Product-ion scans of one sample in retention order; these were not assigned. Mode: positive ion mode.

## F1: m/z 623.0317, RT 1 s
#mz, I(rel) [%]
287.9452, 6
289.9409, 8
331.9503, 9
351.9618, 10
393.9694, 18
413.9785, 17
415.9719, 12
455.9842, 20
475.9923, 21
477.9906, 40
540.0035, 100
541.0148, 11
558.0176, 35
623.0320, 90

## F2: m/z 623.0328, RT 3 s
#mz, I(rel) [%]
329.9563, 6
331.9545, 13
351.9567, 11
393.9683, 26
413.9716, 12
415.9750, 16
455.9839, 24
457.9837, 9
475.9896, 26
477.9877, 43
540.0056, 100
541.0046, 12
558.0172, 33
623.0322, 93

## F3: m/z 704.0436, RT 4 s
#mz, I(rel) [%]
300.9850, 5
343.1651, 5
451.9790, 5
602.0272, 8
643.9092, 12
644.0108, 100
645.0269, 14
646.0416, 5

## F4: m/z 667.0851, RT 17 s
#mz, I(rel) [%]
171.0270, 3
475.3080, 3
477.9361, 3
477.9964, 5
540.0027, 16
540.9994, 3
558.0302, 5
621.9034, 9
622.0316, 100
622.9485, 4
623.0402, 13
624.0091, 5

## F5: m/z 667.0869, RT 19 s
#mz, I(rel) [%]
289.9392, 3
539.9839, 7
540.0139, 11
621.9216, 5
622.0316, 100
623.0305, 15
624.0136, 4

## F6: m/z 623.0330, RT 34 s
#mz, I(rel) [%]
289.9443, 7
331.9502, 12
351.9612, 9
393.9687, 22
413.9788, 13
415.9736, 13
455.9867, 17
457.9771, 9
475.9912, 29
477.9890, 43
540.0048, 100
541.0063, 13
558.0151, 32
623.0315, 94

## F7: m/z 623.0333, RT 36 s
#mz, I(rel) [%]
289.9423, 10
331.9566, 12
351.9622, 13
393.9725, 24
413.9763, 16
415.9714, 18
455.9865, 22
457.9848, 7
475.9940, 22
477.9891, 44
540.0075, 100
541.0035, 13
558.0175, 35
623.0332, 97

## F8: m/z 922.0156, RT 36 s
#mz, I(rel) [%]
132.9876, 4
257.0364, 5
605.8766, 4
678.0101, 4
922.0242, 100

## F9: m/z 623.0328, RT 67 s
#mz, I(rel) [%]
289.9413, 8
331.9503, 11
351.9567, 11
393.9683, 25
413.9785, 13
415.9745, 14
455.9886, 18
475.9930, 23
477.9899, 44
478.9878, 7
540.0045, 95
541.0081, 11
558.0174, 33
623.0313, 100

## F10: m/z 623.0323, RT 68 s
#mz, I(rel) [%]
289.9438, 7
331.9514, 9
351.9602, 9
393.9717, 22
413.9743, 12
415.9749, 14
455.9902, 19
457.9834, 9
475.9946, 24
477.9899, 34
540.0065, 100
541.0031, 11
558.0166, 37
623.0338, 97

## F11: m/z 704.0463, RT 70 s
#mz, I(rel) [%]
261.0179, 6
421.9694, 6
601.9772, 8
602.0170, 9
643.8693, 9
643.9216, 16
644.0150, 100
645.0021, 22

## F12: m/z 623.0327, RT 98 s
#mz, I(rel) [%]
289.9472, 8
331.9526, 11
351.9594, 8
393.9677, 24
413.9756, 12
415.9732, 17
455.9879, 24
457.9823, 7
475.9943, 20
477.9910, 35
540.0060, 100
541.0096, 11
558.0174, 33
623.0320, 89

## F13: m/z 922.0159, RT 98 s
#mz, I(rel) [%]
637.8237, 5
790.0051, 5
922.0112, 100

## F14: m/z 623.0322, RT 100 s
#mz, I(rel) [%]
331.9555, 13
351.9564, 9
393.9686, 22
413.9778, 16
415.9732, 17
455.9863, 20
457.9819, 9
475.9918, 24
477.9893, 43
478.9871, 7
540.0063, 100
541.0077, 9
558.0154, 31
623.0345, 96

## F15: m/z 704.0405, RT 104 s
#mz, I(rel) [%]
477.9599, 6
602.0189, 9
643.9180, 8
644.0125, 100
645.0074, 15
645.9902, 5

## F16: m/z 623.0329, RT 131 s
#mz, I(rel) [%]
289.9398, 7
331.9537, 11
351.9591, 7
353.9544, 7
393.9723, 19
413.9765, 13
415.9729, 15
455.9867, 20
475.9942, 22
477.9895, 36
540.0051, 100
541.0109, 11
558.0193, 33
623.0312, 91

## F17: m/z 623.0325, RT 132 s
#mz, I(rel) [%]
289.9431, 7
331.9519, 16
351.9592, 11
353.9573, 7
393.9695, 22
413.9766, 17
415.9724, 15
455.9848, 22
475.9932, 21
477.9897, 39
540.0063, 100
541.0027, 11
558.0152, 33
623.0334, 92

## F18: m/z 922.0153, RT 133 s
#mz, I(rel) [%]
197.0658, 4
301.1427, 6
643.9904, 7
922.0206, 100

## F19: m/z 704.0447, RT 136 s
#mz, I(rel) [%]
344.1690, 6
540.8867, 5
602.0193, 8
643.8709, 7
643.9246, 14
644.0100, 100
645.0062, 26

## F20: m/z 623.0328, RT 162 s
#mz, I(rel) [%]
269.9368, 8
331.9529, 16
351.9590, 11
393.9711, 26
413.9717, 13
415.9724, 13
455.9867, 21
475.9901, 26
477.9881, 35
478.9876, 7
540.0073, 99
540.9990, 11
558.0146, 31
623.0318, 100

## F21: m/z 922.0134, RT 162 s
#mz, I(rel) [%]
226.0254, 6
301.0090, 5
301.0710, 17
619.8700, 6
644.0193, 5
669.9036, 4
677.9694, 7
789.9999, 4
922.0131, 100

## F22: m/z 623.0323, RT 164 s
#mz, I(rel) [%]
289.9404, 9
331.9545, 12
351.9603, 7
393.9706, 26
413.9733, 14
415.9692, 14
455.9863, 21
457.9836, 8
475.9954, 26
477.9887, 44
540.0052, 100
541.0062, 11
558.0166, 35
623.0310, 88

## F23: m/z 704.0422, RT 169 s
#mz, I(rel) [%]
232.0502, 5
336.0074, 5
373.9291, 5
508.7952, 5
602.0090, 9
643.8356, 7
644.0164, 100
644.9843, 13
645.0197, 19
646.0658, 6

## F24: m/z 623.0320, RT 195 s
#mz, I(rel) [%]
291.9396, 6
331.9525, 14
351.9575, 12
393.9715, 24
413.9787, 16
415.9699, 16
455.9854, 21
457.9825, 6
475.9956, 23
477.9877, 36
540.0050, 99
541.0107, 13
558.0175, 36
623.0317, 100

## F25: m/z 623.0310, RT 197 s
#mz, I(rel) [%]
289.9449, 8
329.9566, 6
331.9503, 12
351.9615, 7
393.9700, 25
413.9742, 15
415.9696, 12
455.9875, 21
475.9943, 22
477.9851, 37
540.0075, 100
541.0140, 12
558.0181, 32
623.0322, 92

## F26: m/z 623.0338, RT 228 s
#mz, I(rel) [%]
289.9448, 10
331.9524, 14
351.9567, 8
393.9686, 25
413.9796, 16
415.9701, 16
455.9854, 20
457.9805, 6
475.9943, 25
477.9892, 38
540.0069, 100
541.0088, 15
558.0191, 43
623.0312, 92

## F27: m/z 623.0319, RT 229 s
#mz, I(rel) [%]
291.9400, 6
331.9473, 12
351.9619, 9
393.9712, 26
413.9788, 19
415.9738, 13
455.9856, 22
475.9948, 24
477.9909, 47
478.9929, 6
540.0064, 99
541.0015, 14
558.0123, 34
623.0325, 100

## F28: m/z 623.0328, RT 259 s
#mz, I(rel) [%]
289.9413, 6
331.9516, 12
351.9625, 8
393.9674, 24
413.9747, 13
415.9710, 15
455.9853, 17
457.9841, 6
475.9928, 22
477.9904, 37
540.0056, 89
541.0095, 13
558.0157, 31
623.0329, 100

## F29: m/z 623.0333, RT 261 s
#mz, I(rel) [%]
289.9417, 9
331.9496, 15
351.9608, 10
393.9706, 24
413.9763, 15
415.9680, 15
455.9866, 22
457.9813, 6
475.9950, 24
477.9892, 37
540.0054, 93
541.0011, 11
558.0187, 32
623.0317, 100

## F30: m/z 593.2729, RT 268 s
#mz, I(rel) [%]
142.9352, 10
142.9907, 2
365.2962, 2
376.9828, 2
445.2754, 2
459.2759, 2
473.3229, 3
587.2557, 2
590.2222, 3
593.2759, 100

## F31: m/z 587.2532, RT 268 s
#mz, I(rel) [%]
206.8835, 4
413.2025, 3
473.3226, 4
491.2796, 4
492.3192, 5
515.2070, 4
528.0916, 4
551.2164, 5
569.2422, 8
587.2570, 100

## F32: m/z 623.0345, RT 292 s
#mz, I(rel) [%]
269.9348, 8
289.9398, 7
331.9517, 14
351.9622, 9
393.9684, 20
413.9774, 14
415.9688, 14
455.9835, 26
475.9932, 22
477.9886, 31
540.0060, 100
541.0132, 13
558.0201, 35
623.0302, 79

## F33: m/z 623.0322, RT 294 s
#mz, I(rel) [%]
125.9895, 8
289.9398, 7
331.9523, 13
351.9604, 12
393.9700, 24
413.9761, 19
415.9707, 17
455.9862, 25
475.9919, 21
477.9890, 41
540.0059, 91
541.0032, 13
558.0191, 38
623.0332, 100

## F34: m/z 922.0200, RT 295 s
#mz, I(rel) [%]
177.0138, 6
203.1766, 6
301.1433, 7
436.8801, 6
472.8567, 5
643.9839, 6
922.0085, 100

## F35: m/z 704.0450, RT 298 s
#mz, I(rel) [%]
184.0725, 74
644.0131, 100
644.9139, 5
644.9904, 15

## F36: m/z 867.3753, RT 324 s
#mz, I(rel) [%]
437.1887, 3
453.1634, 100
454.1628, 21
455.1573, 12

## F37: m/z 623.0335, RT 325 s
#mz, I(rel) [%]
290.9278, 6
331.9525, 12
351.9584, 7
353.9556, 8
393.9713, 23
413.9757, 13
415.9693, 14
455.9833, 19
475.9933, 19
477.9896, 33
540.0060, 100
541.0085, 13
558.0215, 26
623.0314, 85

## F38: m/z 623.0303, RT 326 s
#mz, I(rel) [%]
289.9413, 6
331.9541, 9
351.9602, 10
393.9669, 29
413.9703, 16
415.9684, 17
455.9898, 22
457.9868, 10
475.9931, 21
477.9906, 48
540.0054, 100
541.0096, 11
558.0163, 37
623.0322, 96

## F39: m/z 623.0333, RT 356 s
#mz, I(rel) [%]
290.9244, 8
331.9484, 12
351.9543, 8
393.9731, 23
413.9800, 12
415.9716, 15
455.9825, 21
457.9810, 7
475.9921, 26
477.9870, 35
540.0045, 100
541.0093, 10
558.0209, 28
623.0315, 87

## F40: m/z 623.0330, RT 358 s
#mz, I(rel) [%]
289.9405, 6
331.9510, 12
351.9587, 7
393.9670, 21
395.9689, 6
413.9802, 17
415.9741, 17
455.9838, 16
475.9864, 20
477.9908, 36
540.0062, 100
541.0093, 7
558.0164, 29
623.0317, 86

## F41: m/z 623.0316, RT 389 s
#mz, I(rel) [%]
290.9227, 8
331.9510, 12
353.9516, 8
393.9688, 21
413.9807, 11
415.9678, 9
455.9846, 24
475.9848, 17
477.9896, 42
478.9796, 9
540.0058, 100
541.0101, 14
558.0178, 27
623.0314, 89

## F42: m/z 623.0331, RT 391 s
#mz, I(rel) [%]
290.9234, 7
331.9493, 12
351.9556, 12
393.9727, 24
413.9756, 16
415.9704, 12
455.9854, 14
475.9904, 24
477.9879, 39
539.9139, 8
540.0037, 100
541.0040, 7
558.0147, 36
623.0328, 82

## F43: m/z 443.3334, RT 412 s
#mz, I(rel) [%]
261.1326, 4
303.2138, 3
358.8920, 3
443.3289, 100

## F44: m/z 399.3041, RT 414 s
#mz, I(rel) [%]
184.0666, 11
216.9830, 8
236.9620, 5
256.0106, 7
257.0879, 5
399.3070, 100

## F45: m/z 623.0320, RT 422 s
#mz, I(rel) [%]
289.9368, 7
331.9549, 14
393.9713, 20
413.9784, 14
415.9731, 19
455.9870, 19
475.9425, 6
475.9943, 15
477.9827, 39
478.9945, 6
540.0036, 83
541.0123, 12
558.0148, 24
623.0342, 100

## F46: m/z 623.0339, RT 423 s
#mz, I(rel) [%]
291.9339, 8
331.9554, 9
393.9696, 28
413.9725, 18
415.9681, 16
455.9888, 19
457.9814, 9
475.9903, 21
477.9870, 42
478.9764, 9
540.0062, 100
541.0018, 13
558.0156, 34
623.0333, 90

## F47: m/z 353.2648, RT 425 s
#mz, I(rel) [%]
98.9858, 5
123.1087, 4
124.9969, 15
184.0723, 100
208.1933, 4
236.2291, 5
264.2657, 37
265.2672, 6

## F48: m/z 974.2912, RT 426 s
#mz, I(rel) [%]
184.0757, 3
196.8616, 3
272.0207, 3
353.2612, 100
354.2670, 38
375.0442, 3
413.0652, 3
430.8826, 5
473.9334, 3
532.2813, 4
644.0161, 52
644.9999, 8
645.0322, 8
725.5650, 4

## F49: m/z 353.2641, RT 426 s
#mz, I(rel) [%]
119.0457, 8
124.9879, 6
124.9999, 10
179.1147, 5
184.0378, 13
184.0714, 100
185.0712, 8
236.2286, 11
264.2648, 65
265.2741, 16
315.2430, 5

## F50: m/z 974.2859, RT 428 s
#mz, I(rel) [%]
184.0730, 5
226.9575, 10
270.9721, 5
353.2005, 9
353.2629, 100
354.2649, 21
355.2615, 4
643.8334, 4
643.8842, 6
644.0092, 66
645.0080, 7
645.0662, 6
725.5398, 8
726.5502, 7

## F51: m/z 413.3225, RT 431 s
#mz, I(rel) [%]
101.9023, 6
216.9824, 13
413.3247, 100

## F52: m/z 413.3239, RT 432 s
#mz, I(rel) [%]
184.0723, 17
216.9763, 8
253.1506, 6
278.2858, 6
413.3209, 100

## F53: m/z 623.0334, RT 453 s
#mz, I(rel) [%]
289.9370, 18
331.9522, 15
353.9501, 9
371.9701, 8
393.9667, 22
413.9788, 16
415.9703, 16
455.9815, 17
476.0008, 18
477.9886, 36
540.0021, 94
541.0140, 15
558.0157, 36
623.0328, 100

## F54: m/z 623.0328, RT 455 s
#mz, I(rel) [%]
269.9395, 9
331.9525, 19
351.9614, 8
393.9677, 16
413.9706, 12
415.9735, 15
455.9864, 29
475.9956, 27
477.9888, 35
478.9877, 7
540.0070, 100
541.0082, 9
558.0166, 30
623.0319, 75

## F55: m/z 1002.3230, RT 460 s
#mz, I(rel) [%]
158.9679, 7
184.0636, 6
216.9259, 17
226.9537, 13
242.9434, 5
270.9824, 7
370.9183, 7
381.2510, 16
381.2957, 100
382.3023, 23
580.4835, 6
643.8609, 5
644.0074, 48
644.9780, 8

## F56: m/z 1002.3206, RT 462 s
#mz, I(rel) [%]
123.1157, 4
200.9485, 5
226.9488, 9
260.9478, 5
326.8715, 7
381.2932, 100
382.2973, 17
505.3479, 4
580.4996, 6
598.8497, 5
643.9109, 6
643.9966, 29
727.5714, 6
866.1615, 5

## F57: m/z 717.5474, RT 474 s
#mz, I(rel) [%]
184.0733, 100
185.0736, 4
200.9526, 4
216.9249, 4
226.9588, 5
242.9438, 4
244.9769, 5
248.8926, 4
310.9266, 7
349.1377, 3
349.1963, 30
350.1978, 7
530.8792, 3
717.5408, 12

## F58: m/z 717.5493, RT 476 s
#mz, I(rel) [%]
158.9660, 4
174.9583, 8
184.0333, 9
184.0719, 100
185.0759, 8
200.9541, 9
226.9487, 8
310.9272, 10
326.8958, 5
349.1470, 6
349.1957, 47
350.2061, 12
717.5542, 18

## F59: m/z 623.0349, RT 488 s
#mz, I(rel) [%]
331.9583, 11
351.9641, 11
373.9489, 10
393.9747, 34
413.9834, 17
415.9709, 24
455.9801, 16
457.9757, 9
475.9788, 18
477.9885, 38
540.0042, 84
541.0071, 12
558.0165, 31
623.0330, 100

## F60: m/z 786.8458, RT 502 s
#mz, I(rel) [%]
174.9268, 4
174.9531, 5
184.0301, 6
184.0724, 100
200.9488, 18
226.9489, 11
242.9449, 12
244.9814, 6
270.9747, 3
310.9199, 11
336.9274, 4
378.9209, 15

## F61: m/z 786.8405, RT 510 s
#mz, I(rel) [%]
158.9620, 13
174.9533, 12
184.0719, 100
185.0727, 12
200.9506, 26
223.1309, 8
226.9493, 18
242.9323, 10
310.9244, 27
312.9802, 6
378.9156, 12
379.9252, 5
446.9063, 10
717.5054, 7

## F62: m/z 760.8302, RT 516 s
#mz, I(rel) [%]
158.9560, 9
184.0709, 100
185.0748, 17
200.9499, 15
216.9203, 17
218.9273, 6
226.9512, 23
264.2775, 5
284.9059, 4
286.9594, 5
352.8890, 8
421.2390, 4
446.8161, 6
580.5088, 5

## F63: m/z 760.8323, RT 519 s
#mz, I(rel) [%]
146.9456, 7
158.9656, 11
184.0367, 15
184.0713, 100
185.0729, 11
200.9507, 16
216.9228, 27
218.9720, 6
226.9511, 36
284.9187, 6
286.9570, 12
352.8940, 11
420.9094, 7
422.9161, 6

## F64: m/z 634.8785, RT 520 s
#mz, I(rel) [%]
158.9629, 28
200.9497, 10
216.9207, 9
218.9294, 8
226.9481, 100
243.9471, 7
267.1542, 12
294.8612, 13
294.9370, 9
296.8956, 7
362.8459, 13
362.9429, 13
430.9240, 8
633.1325, 9

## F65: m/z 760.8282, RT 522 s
#mz, I(rel) [%]
158.9605, 22
184.0726, 100
185.0761, 9
200.9508, 14
216.8827, 6
216.9345, 21
218.9173, 13
226.9532, 24
270.9862, 8
286.9751, 8
352.8148, 6
352.9064, 19
378.9164, 9
420.9068, 6

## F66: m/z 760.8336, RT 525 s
#mz, I(rel) [%]
146.9825, 8
177.0243, 7
184.0326, 9
184.0720, 100
185.0779, 12
200.9483, 19
216.9222, 31
218.9142, 7
226.9485, 54
308.2928, 7
336.9323, 9
352.8943, 21
420.7871, 7
490.8659, 9

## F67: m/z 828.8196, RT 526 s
#mz, I(rel) [%]
125.0006, 4
158.9633, 6
184.0718, 100
185.0741, 6
200.9470, 10
216.9419, 7
226.9465, 15
352.8488, 4
352.9101, 7
354.9467, 3
378.9238, 3
420.9009, 6

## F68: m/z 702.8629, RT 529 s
#mz, I(rel) [%]
135.0000, 9
158.9613, 19
184.0743, 59
200.9523, 23
224.8834, 6
226.9492, 100
227.9509, 8
228.9476, 7
294.8670, 8
294.9239, 7
294.9421, 7
310.9507, 6
336.9264, 8
524.8680, 7

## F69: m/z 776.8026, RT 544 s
#mz, I(rel) [%]
135.0036, 10
158.9566, 11
174.9471, 9
184.0797, 9
200.9533, 100
216.9243, 10
226.9503, 51
232.8962, 9
242.9424, 12
310.9296, 8
326.8695, 9
336.9346, 22
368.8837, 16
446.8952, 9

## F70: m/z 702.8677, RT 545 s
#mz, I(rel) [%]
158.9633, 37
184.0747, 21
200.9486, 16
226.8784, 5
226.9504, 100
227.9564, 7
294.8783, 6
294.9350, 6
336.9169, 5
362.8644, 7
362.9270, 12
368.8670, 5
430.9174, 7
472.8841, 5

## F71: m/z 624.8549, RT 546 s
#mz, I(rel) [%]
158.9641, 9
200.9519, 5
216.9209, 13
226.9490, 19
287.9477, 4
455.9944, 6
475.9967, 5
477.9837, 6
540.0164, 19
541.0076, 5
558.0171, 6
622.0342, 100
622.9999, 7
623.0447, 15

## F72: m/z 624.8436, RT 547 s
#mz, I(rel) [%]
158.9609, 13
200.9483, 5
216.9224, 15
226.9483, 29
393.9706, 4
415.9588, 5
476.0020, 5
477.9866, 5
540.0094, 16
558.0172, 8
621.8902, 5
622.0329, 100
622.9485, 6
623.0388, 32

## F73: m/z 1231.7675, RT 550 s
#mz, I(rel) [%]
158.9575, 17
200.9512, 12
216.9205, 12
226.9533, 100
270.9720, 10
362.9148, 11
430.8876, 12
430.9168, 10
994.6263, 13
1157.7039, 11
1198.7933, 10
1199.7285, 16
1199.7821, 20
1231.7795, 51

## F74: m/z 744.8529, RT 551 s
#mz, I(rel) [%]
135.0025, 7
158.9672, 9
184.0677, 11
200.9082, 8
200.9502, 100
201.9568, 6
216.9213, 16
226.9220, 9
226.9509, 40
270.9734, 21
336.9264, 30
404.9164, 10
446.8964, 9
608.8647, 7

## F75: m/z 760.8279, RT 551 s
#mz, I(rel) [%]
135.0066, 7
158.9649, 18
184.0736, 23
184.8896, 6
200.9473, 14
216.9255, 56
218.9224, 13
226.9492, 100
285.9839, 6
352.8902, 20
362.9312, 5
378.9246, 6
420.8871, 13
446.8833, 5

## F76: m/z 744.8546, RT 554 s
#mz, I(rel) [%]
134.9999, 10
158.9575, 14
184.0622, 8
200.9500, 100
216.9195, 8
218.9185, 6
226.9497, 28
270.9697, 9
336.9244, 25
352.8968, 7
359.2252, 7
375.2427, 7
404.9106, 6
406.9630, 6

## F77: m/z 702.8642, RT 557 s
#mz, I(rel) [%]
158.9638, 24
176.0684, 3
184.0673, 3
200.9521, 4
226.9494, 100
228.9486, 3
244.9820, 4
294.8592, 5
294.9382, 5
362.9235, 12

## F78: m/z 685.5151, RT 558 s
#mz, I(rel) [%]
158.9615, 4
200.9474, 5
216.9166, 5
226.9502, 9
317.1702, 100
318.1758, 18
319.1768, 3
685.5167, 28

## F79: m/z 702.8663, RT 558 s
#mz, I(rel) [%]
158.9251, 4
158.9625, 39
165.1639, 3
181.0586, 3
184.0683, 7
200.9523, 22
226.9499, 100
227.9588, 5
228.9523, 4
270.9630, 6
294.8960, 3
294.9181, 4
319.1676, 5
362.9219, 12

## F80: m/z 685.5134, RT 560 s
#mz, I(rel) [%]
200.9316, 3
200.9566, 4
216.9207, 7
226.9479, 6
317.1193, 7
317.1719, 100
318.1723, 17
319.1819, 4
685.5137, 28

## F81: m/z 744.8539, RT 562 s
#mz, I(rel) [%]
135.0030, 16
158.9642, 9
184.0721, 8
200.9529, 100
201.9575, 5
216.9167, 6
226.9495, 36
270.9764, 12
310.9276, 7
320.2025, 5
336.9310, 31
338.9356, 6
377.2398, 6
404.9045, 8

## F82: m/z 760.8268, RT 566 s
#mz, I(rel) [%]
158.9648, 17
200.9506, 28
216.9210, 37
218.9214, 5
226.9050, 7
226.9505, 100
270.9605, 6
352.8858, 9
362.9327, 7
391.2383, 6
420.8829, 6
422.8823, 8
472.9083, 7
488.8487, 6

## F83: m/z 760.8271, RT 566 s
#mz, I(rel) [%]
158.9661, 29
184.0779, 11
200.9474, 27
216.9214, 33
217.9447, 6
218.9187, 19
226.9489, 100
286.8992, 6
286.9720, 5
294.9247, 8
336.9077, 7
352.8962, 22
362.9262, 8
430.9193, 8

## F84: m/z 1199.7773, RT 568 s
#mz, I(rel) [%]
216.9255, 1
294.9275, 1
352.8923, 1
472.9057, 1
490.8777, 1
586.9119, 1
1196.5337, 1
1197.6196, 1
1197.7808, 6
1199.7800, 100

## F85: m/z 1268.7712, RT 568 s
#mz, I(rel) [%]
158.9718, 5
313.0248, 4
404.9036, 4
420.8701, 5
431.9129, 5
1199.1302, 5
1199.5728, 11
1199.6486, 19
1199.7849, 100
1200.7894, 61
1201.7864, 40
1202.8229, 7

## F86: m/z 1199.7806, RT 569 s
#mz, I(rel) [%]
158.9633, 1
219.1660, 1
226.9533, 4
270.9962, 1
352.9043, 1
362.9231, 2
422.8688, 1
430.8993, 1
516.9371, 1
760.8378, 1
981.2133, 3
1197.6960, 2
1197.7648, 2
1199.7803, 100

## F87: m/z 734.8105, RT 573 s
#mz, I(rel) [%]
158.9605, 27
184.0735, 15
200.9494, 60
216.9276, 16
226.9110, 15
226.9503, 100
260.9456, 12
270.9729, 21
326.8973, 12
349.1930, 14
363.2179, 17
364.2120, 14
731.5461, 14
732.5430, 21

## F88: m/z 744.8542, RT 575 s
#mz, I(rel) [%]
135.0000, 13
158.9639, 9
200.8784, 5
200.9521, 100
216.9232, 5
226.8845, 5
226.9489, 27
270.9800, 25
271.9972, 7
336.8874, 12
336.9277, 46
338.9380, 5
377.2338, 7
404.9016, 14

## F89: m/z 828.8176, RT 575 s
#mz, I(rel) [%]
158.9580, 21
184.0744, 11
200.9494, 12
216.9201, 58
218.9184, 11
226.9503, 100
286.9589, 9
336.9370, 11
352.9039, 24
353.8907, 8
354.8875, 11
362.9287, 15
420.8453, 11
420.8839, 17

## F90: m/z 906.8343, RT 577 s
#mz, I(rel) [%]
158.9663, 14
200.9482, 15
216.9219, 9
226.9506, 100
294.9407, 13
310.9239, 5
352.9030, 5
362.9268, 29
368.8947, 5
420.8747, 6
430.9188, 25
437.8802, 4
498.8958, 6
634.8864, 5

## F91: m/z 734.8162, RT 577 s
#mz, I(rel) [%]
135.0031, 10
158.9657, 30
200.9493, 35
216.9191, 12
226.9518, 100
270.9811, 11
294.9442, 9
326.9002, 10
349.1975, 15
350.2083, 8
362.9253, 7
363.2135, 14
430.9106, 7
731.5621, 7

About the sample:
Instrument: maXis
Sample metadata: run type: blank; method: positive mode LC-MS/MS, maXis
Title: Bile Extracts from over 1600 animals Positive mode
